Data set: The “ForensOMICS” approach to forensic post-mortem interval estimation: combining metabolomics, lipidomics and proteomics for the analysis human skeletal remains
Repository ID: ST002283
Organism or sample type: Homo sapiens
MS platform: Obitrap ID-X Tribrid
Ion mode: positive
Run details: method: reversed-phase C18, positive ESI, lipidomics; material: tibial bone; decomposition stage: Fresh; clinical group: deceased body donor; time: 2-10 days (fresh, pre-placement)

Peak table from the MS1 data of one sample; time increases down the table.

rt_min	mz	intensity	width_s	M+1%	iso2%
8.22	436.4008	2.8e5	81	-	-
8.23	470.3516	3.6e5	8	-	-
8.24	764.6408	1.2e6	10	55	-
8.24	540.5359	9.9e5	4	43	-
8.24	814.6396	2.4e5	11	66	-
8.25	1080.7991	1.1e6	16	-	-
8.25	958.8071	9.4e5	7	67	27
8.25	970.7212	2.9e5	4	44	-
8.25	511.4407	2.9e5	14	-	-
8.25	877.6654	2.9e5	22	-	-
8.25	484.4126	2.5e5	4	-	-
8.26	868.6878	3.4e5	9	-	-
8.27	935.7318	3.9e5	8	-	-
8.28	762.6480	5.4e5	4	-	-
8.28	596.5087	3.0e5	10	-	-
8.29	536.4045	2.5e5	29	-	-
8.30	781.6207	1.5e6	5	49	17
8.31	992.7462	1.1e6	15	-	-
8.31	1124.8253	9.3e5	13	-	-
8.31	1169.8546	6.1e5	11	-	-
8.31	1052.7676	5.4e5	17	-	-
8.31	1140.8205	5.0e5	11	64	-
8.31	877.7293	3.7e5	10	-	-
8.31	598.4534	3.5e5	13	-	-
8.31	646.9715	3.1e5	21	-	-
8.31	950.7215	3.1e5	18	-	-
8.31	598.4196	3.0e5	16	-	-
8.31	837.0911	2.9e5	22	-	-
8.31	994.7536	2.9e5	16	-	-
8.31	801.0629	2.6e5	7	-	-
8.31	866.6002	2.5e5	20	-	-
8.31	736.6098	6.0e5	18	61	-
8.31	895.6219	2.5e5	6	-	-
8.33	425.3127	4.1e5	7	55	-
8.33	803.6639	3.8e5	6	69	-
8.33	639.4969	2.9e5	6	-	-
8.34	634.5416	4.9e5	8	56	-
8.36	684.2040	1.6e6	5	70	49
8.36	807.6364	1.2e6	6	53	16
8.36	790.6564	1.1e6	10	50	17
8.36	762.6252	6.1e5	13	54	-
8.36	563.4658	3.1e5	6	-	-
8.37	726.6394	4.2e5	5	40	-
8.37	651.4556	4.1e5	12	-	-
8.38	367.3373	2.4e5	10	-	-
8.39	665.5127	9.4e5	6	55	-
8.39	992.8124	5.7e5	26	67	34
8.39	549.4886	3.5e5	6	-	-
8.39	815.6812	3.4e5	9	-	-
8.39	691.5286	2.7e5	8	-	-
8.39	969.7376	2.4e5	12	-	-
8.40	589.4812	1.4e6	6	35	-
8.40	688.5880	1.4e6	6	54	10
8.40	584.5257	9.9e5	6	-	-
8.40	686.5727	9.2e5	5	42	-
8.40	714.6042	5.0e5	6	48	-
8.40	602.5153	4.4e5	5	41	-
8.40	1155.9716	4.2e5	5	65	-
8.40	627.4380	2.7e5	5	-	-
8.40	605.4552	2.7e5	6	-	-
8.44	585.5291	5.1e5	6	-	-
8.44	1181.9878	4.4e5	5	87	41
8.44	966.3182	3.5e5	5	68	95
8.44	928.7610	3.2e5	17	-	-
8.44	624.9582	2.4e5	9	-	-
8.45	789.6446	2.8e5	10	-	-
8.47	534.3886	3.5e5	15	-	-
8.47	554.5516	2.6e5	5	-	-
8.48	816.6735	8.9e5	9	55	-
8.48	524.5409	4.4e5	5	41	-
8.49	631.4709	7.9e5	8	-	-
8.49	788.6417	7.0e5	7	-	-
8.49	943.7240	2.6e5	14	-	-
8.52	677.4675	2.6e5	8	-	-
8.52	814.6814	1.7e6	10	41	-
8.52	575.5041	1.6e6	9	40	-
8.52	754.6197	8.8e5	5	42	-
8.52	782.6492	8.3e5	6	46	-
8.52	721.5752	8.2e5	13	49	-
8.52	747.5685	7.6e5	6	-	-
8.52	369.3529	6.8e5	14	-	-
8.52	791.5958	6.5e5	10	26	-
8.52	666.6407	6.1e5	5	49	-
8.52	788.6723	5.8e5	5	-	-
8.52	984.2579	4.4e5	8	-	-
8.52	1009.7435	4.3e5	4	-	-
8.52	629.4688	4.1e5	46	-	-
8.52	480.3906	3.9e5	13	-	-
8.52	844.5871	3.3e5	18	-	-
8.52	945.6523	3.2e5	17	-	-
8.52	637.1156	2.7e5	12	-	-
8.52	608.5622	2.6e5	5	-	-
8.52	1185.8498	2.4e5	12	-	-
8.53	639.5741	9.6e5	12	24	-
8.53	738.6243	4.4e5	7	54	-
8.53	780.6717	3.8e5	9	78	-
8.53	632.4744	2.7e5	9	-	-
8.53	665.7978	2.4e5	26	-	-
8.54	780.6353	1.2e6	9	-	-
8.54	817.6164	4.6e5	9	55	-
8.54	982.2582	3.8e5	8	81	-
8.54	796.6651	3.1e5	8	-	-
8.54	792.6357	2.6e5	5	-	-
8.55	815.0786	3.1e5	86	-	-
8.55	935.8100	2.7e5	9	-	-
8.56	696.6511	4.5e5	5	61	-
8.56	1181.0401	2.5e5	3	-	-
8.57	588.5336	1.7e6	5	33	-
8.57	808.6664	1.3e6	9	59	-
8.57	611.6091	8.1e5	4	48	-
8.57	781.6388	7.4e5	9	-	-
8.57	756.6340	4.9e5	5	33	-
8.57	583.0767	4.3e5	9	-	-
8.57	676.4801	3.9e5	5	-	-
8.57	497.3891	2.5e5	8	-	-
8.58	964.7813	6.0e5	29	72	-
8.58	894.7382	2.7e5	21	-	-
8.59	619.5305	1.1e6	5	44	-
8.59	938.7643	5.6e5	21	-	-
8.59	940.7782	2.7e5	21	-	-
8.60	657.4869	1.3e6	6	-	-
8.60	624.2374	3.8e5	3	-	-
8.60	943.7219	2.5e5	9	-	-
8.61	1168.8511	9.7e5	5	68	25
8.61	964.7159	6.6e5	9	52	-
8.61	1125.8283	6.3e5	12	-	-
8.61	1008.7410	6.2e5	14	-	-
8.61	1096.7934	6.0e5	5	-	-
8.61	993.7489	5.9e5	17	38	-
8.61	966.7957	5.5e5	33	-	-
8.61	1184.8465	5.2e5	6	-	-
8.61	888.1119	4.6e5	11	-	-
8.61	960.8221	4.4e5	18	70	-
8.61	806.6870	4.3e5	7	-	-
8.61	717.5216	3.8e5	22	-	-
8.61	776.6406	3.8e5	7	-	-
8.61	859.1045	3.2e5	10	-	-
8.61	864.6254	3.1e5	14	-	-
8.61	821.6546	3.0e5	7	-	-
8.61	876.7289	2.8e5	15	-	-
8.61	746.5269	2.6e5	8	-	-
8.61	864.6921	2.5e5	17	-	-
8.61	768.6420	2.5e5	14	-	-
8.62	922.7707	1.6e6	17	75	-
8.62	764.6404	7.8e5	11	64	-
8.62	1037.7758	5.3e5	17	-	-
8.62	805.6784	4.7e5	6	-	-
8.62	794.6506	2.4e5	39	-	-
8.63	976.8172	1.2e6	17	64	-
8.64	950.8008	1.6e6	19	61	25
8.64	1134.7885	5.6e5	5	91	-
8.64	954.7470	3.2e5	8	-	-
8.64	937.7498	2.8e5	17	-	-
8.64	818.6200	2.6e5	3	-	-
8.65	618.5826	7.4e5	8	-	-
8.65	896.7548	6.2e5	8	-	-
8.67	574.5567	5.2e5	5	45	-
8.67	922.2918	4.1e5	5	75	61
8.67	901.7127	3.1e5	8	-	-
8.68	592.5672	1.8e6	6	41	10
8.68	838.6772	1.7e6	6	59	-
8.68	949.7901	1.1e6	16	-	-
8.68	806.6511	1.0e6	6	53	-
8.68	834.6829	9.1e5	5	46	21
8.68	927.7271	7.5e5	14	63	-
8.68	843.6327	6.8e5	5	49	-
8.68	825.6875	5.2e5	7	61	-
8.68	614.5490	3.7e5	5	45	-
8.68	897.7585	3.6e5	17	-	-
8.68	939.7686	3.5e5	17	-	-
8.68	619.5863	3.4e5	8	-	-
8.68	802.6558	2.8e5	7	-	-
8.68	795.6388	2.7e5	4	-	-
8.69	924.7828	7.8e5	11	45	-
8.69	968.8103	2.7e5	14	-	-
8.70	994.8271	4.4e5	10	-	-
8.71	1108.7727	3.3e5	5	-	-
8.71	963.7687	2.7e5	19	-	-
8.72	748.6225	1.0e6	7	49	-
8.72	790.6565	8.6e5	7	-	-
8.72	644.5985	7.8e5	9	51	-
8.72	778.6562	7.0e5	14	-	-
8.72	829.6796	3.1e5	9	-	-
8.72	892.7238	2.8e5	18	-	-
8.72	830.6862	2.8e5	11	-	-
8.72	656.5316	2.7e5	27	-	-
8.72	828.6747	2.4e5	7	-	-
8.73	663.5752	4.6e5	5	-	-
8.73	726.5883	3.2e5	5	-	-
8.73	690.6038	3.0e5	7	44	-
8.74	469.3620	3.2e5	10	-	-
8.74	448.3386	3.0e5	28	-	-
8.75	779.6598	3.6e5	13	-	-
8.75	996.7860	2.7e5	32	-	-
8.76	594.9476	2.6e5	22	-	-
8.77	662.5729	7.1e5	6	-	-
8.77	953.7427	6.0e5	16	-	-
8.77	752.6036	4.4e5	5	45	-
8.77	726.6389	3.3e5	25	68	-
8.78	948.7864	1.8e6	18	-	-
8.78	578.5150	7.7e5	5	40	-
8.78	550.4839	4.1e5	5	45	-
8.79	750.6330	5.0e5	11	65	-
8.80	634.6140	2.9e5	4	-	-
8.81	978.8288	5.1e5	8	-	-
8.81	754.6189	4.7e5	6	47	-
8.81	646.6131	3.8e5	6	55	-
8.81	820.6666	3.8e5	5	-	-
8.82	624.5574	4.3e5	6	-	-
8.82	580.5671	2.8e5	5	-	-
8.82	392.3749	2.5e5	60	-	-
8.84	600.5360	1.2e6	6	40	13
8.84	712.6096	4.4e5	8	-	-
8.84	483.8795	3.3e5	35	-	-
8.84	572.5047	2.9e5	5	-	-
8.86	568.5672	1.2e6	6	41	-
8.86	744.6510	4.0e5	6	49	-
8.86	724.4907	3.3e5	4	-	-
8.87	369.3529	6.6e5	9	29	-
8.87	586.5206	6.4e5	5	37	-
8.87	776.6408	3.1e5	17	-	-
8.87	713.6130	2.5e5	9	-	-
8.87	828.6914	2.5e5	2	-	-
8.88	565.5676	1.6e6	5	39	-
8.88	610.6255	1.4e6	5	46	-
8.88	804.6721	5.8e5	11	-	-
8.89	972.7358	1.6e6	5	64	19
8.89	743.5809	8.8e5	5	72	23
8.89	801.6846	5.0e5	3	42	-
8.89	826.7128	2.8e5	5	-	-
8.89	817.6452	2.7e5	16	-	-
8.90	524.7097	3.7e5	5	-	-
8.92	769.5959	1.3e6	8	59	-
8.92	850.7124	8.4e5	19	57	-
8.92	519.3779	4.2e5	39	-	-
8.92	760.5424	3.6e5	31	-	-
8.92	785.5706	3.5e5	10	-	-
8.92	716.6198	3.4e5	4	63	-
8.92	1041.3358	3.4e5	5	82	-
8.92	607.7648	3.2e5	20	-	-
8.92	1040.3360	2.9e5	3	-	-
8.92	775.6699	2.8e5	5	-	-
8.93	946.7194	1.2e6	5	65	-
8.93	852.7276	6.9e5	7	74	-
8.93	822.6818	6.1e5	7	56	-
8.94	848.6974	1.0e6	8	61	-
8.94	688.5885	8.1e5	5	56	-
8.94	627.1029	3.3e5	12	-	-
8.94	452.3230	2.9e5	92	-	-
8.94	746.5275	2.7e5	13	-	-
8.94	690.9979	2.6e5	25	-	-
8.94	536.4041	2.4e5	6	-	-
8.95	724.6234	5.0e5	5	65	-
8.95	780.6352	4.6e5	5	62	-
8.95	771.6049	3.3e5	10	-	-
8.95	1141.8236	2.9e5	29	-	-
8.95	827.6367	2.4e5	5	-	-
8.95	426.3207	7.2e5	7	57	-
8.95	832.6581	5.0e5	3	131	-
8.95	851.6400	4.3e5	5	-	-
8.95	820.6619	3.8e5	6	63	-
8.95	933.6375	2.6e5	3	-	-
8.95	700.5583	2.4e5	12	-	-
8.96	580.5667	6.2e5	4	40	-
8.96	897.6367	5.9e5	5	61	-
8.96	903.6538	5.7e5	5	-	-
8.96	836.1679	4.4e5	3	-	-
8.96	846.6820	3.5e5	14	70	-
8.97	758.2227	2.0e6	5	59	53
8.97	668.9846	3.7e5	17	-	-
8.97	598.0866	3.4e5	24	94	-
8.97	640.5363	3.2e5	14	-	-
8.97	807.1458	3.0e5	7	-	-
8.97	910.7695	3.0e5	8	-	-
8.97	506.3938	2.7e5	24	-	-
8.97	757.0373	2.5e5	11	-	-
8.99	820.1522	3.3e5	3	-	-
8.99	578.7472	2.8e5	6	-	-
9.00	632.5986	3.7e5	7	-	-
9.00	735.0238	3.3e5	11	-	-
9.00	921.6919	3.2e5	22	-	-
9.00	710.5943	2.7e5	12	-	-
9.00	646.9716	2.5e5	26	-	-
9.01	839.7008	1.3e6	7	-	-
9.01	871.6218	3.2e5	5	52	-
9.01	853.6484	3.2e5	8	-	-
9.01	825.6239	2.7e5	4	-	-
9.01	713.0115	2.7e5	13	-	-
9.02	811.5861	3.3e5	5	-	-
9.02	877.6382	3.3e5	4	-	-
9.03	413.3129	4.9e5	5	47	-
9.03	1056.2778	3.1e5	8	105	-
9.03	859.1045	2.6e5	8	-	-
9.04	756.6361	5.2e5	4	58	-
9.04	572.4640	2.4e5	19	-	-
9.04	721.5757	5.0e5	8	-	-
9.04	736.6099	4.4e5	12	-	-
9.04	788.6089	4.0e5	19	-	-
9.05	795.6119	1.1e6	7	54	18
9.05	876.7285	1.0e6	16	61	-
9.05	879.7480	6.9e5	7	-	-
9.05	498.4317	6.3e5	4	34	-
9.05	878.6421	6.2e5	28	-	-
9.05	768.6364	3.2e5	7	-	-
9.05	768.6704	2.7e5	3	-	-
9.06	744.6516	7.4e5	7	61	-
9.06	819.6343	7.3e5	4	51	-
9.06	874.7137	6.6e5	21	54	-
9.06	971.7669	3.8e5	20	-	-
9.06	469.3623	3.1e5	11	-	-
9.06	881.6842	2.9e5	8	-	-
9.06	1058.2770	2.8e5	8	-	-
9.07	860.7347	5.5e5	5	58	-
9.07	813.6147	3.2e5	5	-	-
9.08	663.5764	1.1e6	6	28	-
9.08	811.6852	7.0e5	4	-	-
9.08	690.6041	6.1e5	6	55	-
9.08	823.6857	4.5e5	5	-	-
9.08	927.7410	3.8e5	37	-	-
9.08	740.6385	3.2e5	15	-	-
9.08	825.7014	3.0e5	5	-	-
9.08	995.8330	2.7e5	2	-	-
9.08	838.7105	2.5e5	5	-	-
9.08	1016.8119	2.4e5	12	-	-
9.09	986.7665	2.6e5	29	-	-
9.09	737.6134	2.5e5	8	-	-
9.10	667.5291	5.6e5	5	46	-
9.10	794.6512	4.4e5	5	67	-
9.10	591.4973	4.1e5	5	43	-
9.10	907.7000	3.4e5	16	-	-
9.11	771.6406	5.6e5	5	-	-
9.11	688.5889	2.8e5	4	-	-
9.11	750.6266	2.6e5	10	-	-
9.11	586.5417	2.5e5	4	-	-
9.12	576.5361	9.3e5	5	24	-
9.13	679.4831	3.5e5	5	-	-
9.13	996.3109	3.0e5	4	-	-
9.13	998.3093	2.8e5	4	-	-
9.15	475.4159	1.0e6	5	38	-
9.15	1125.8290	5.5e5	21	-	-
9.15	531.4783	3.3e5	3	-	-
9.15	419.3532	3.3e5	4	-	-
9.15	770.6524	3.0e5	14	-	-
9.15	685.5001	2.7e5	5	-	-
9.16	902.7443	1.3e6	19	-	-
9.16	646.5779	1.1e6	4	52	-
9.16	834.6160	9.8e5	21	-	-
9.16	819.6331	9.4e5	4	40	-
9.16	901.6263	8.2e5	8	-	-
9.16	821.5710	7.8e5	19	-	-
9.16	844.0860	7.7e5	11	-	-
9.16	1184.8470	6.1e5	6	54	-
9.16	865.5971	6.0e5	5	-	-
9.16	595.5309	5.7e5	3	-	-
9.16	941.7858	5.2e5	17	-	-
9.16	796.6663	4.9e5	15	80	-
9.16	956.7590	4.8e5	14	-	-
9.16	528.4389	4.6e5	8	-	-
9.16	924.1408	4.6e5	22	-	-
9.16	633.4866	4.5e5	5	-	-
9.16	945.6524	4.1e5	13	-	-
9.16	922.6679	4.1e5	13	-	-
9.16	1053.7715	3.8e5	16	-	-
9.16	674.6090	3.6e5	4	-	-
9.16	700.5582	3.5e5	22	-	-
9.16	541.4153	3.4e5	28	-	-
9.16	572.4642	3.3e5	7	-	-
9.16	476.3077	3.2e5	31	-	-
9.16	745.6234	3.2e5	4	-	-
9.16	1009.7451	3.1e5	39	-	-
9.16	1097.7973	3.0e5	41	-	-
9.16	844.5877	2.8e5	16	-	-
9.16	910.1257	2.7e5	7	-	-
9.16	509.7002	2.7e5	6	-	-
9.16	859.1057	2.5e5	6	-	-
9.16	686.5053	2.5e5	8	-	-
9.16	804.5693	2.4e5	4	-	-
9.17	754.6560	6.4e5	5	63	-
9.17	705.4995	4.3e5	6	-	-
9.17	887.6102	3.3e5	32	116	-
9.18	901.7320	4.8e5	18	-	-
9.18	660.5147	3.1e5	16	-	-
9.18	773.4862	2.8e5	3	-	-
9.18	794.6503	2.5e5	2	-	-
9.19	966.7974	1.3e6	16	-	-
9.19	621.5462	1.0e6	6	61	-
9.19	938.7628	3.7e5	14	-	-
9.19	918.7393	3.4e5	31	69	-
9.19	946.1542	3.2e5	36	-	-
9.19	787.6052	2.6e5	4	-	-
9.19	881.7630	2.6e5	14	-	-
9.19	407.3379	2.4e5	20	-	-
9.20	698.2563	1.5e6	5	61	53
9.20	616.9608	3.4e5	8	-	-
9.20	706.5017	2.6e5	4	-	-
9.21	836.6979	1.9e6	5	58	18
9.21	811.6851	1.7e6	5	37	-
9.21	698.6093	1.4e6	5	43	-
9.21	845.6483	1.4e6	5	38	-
9.21	780.6714	1.2e6	15	55	-
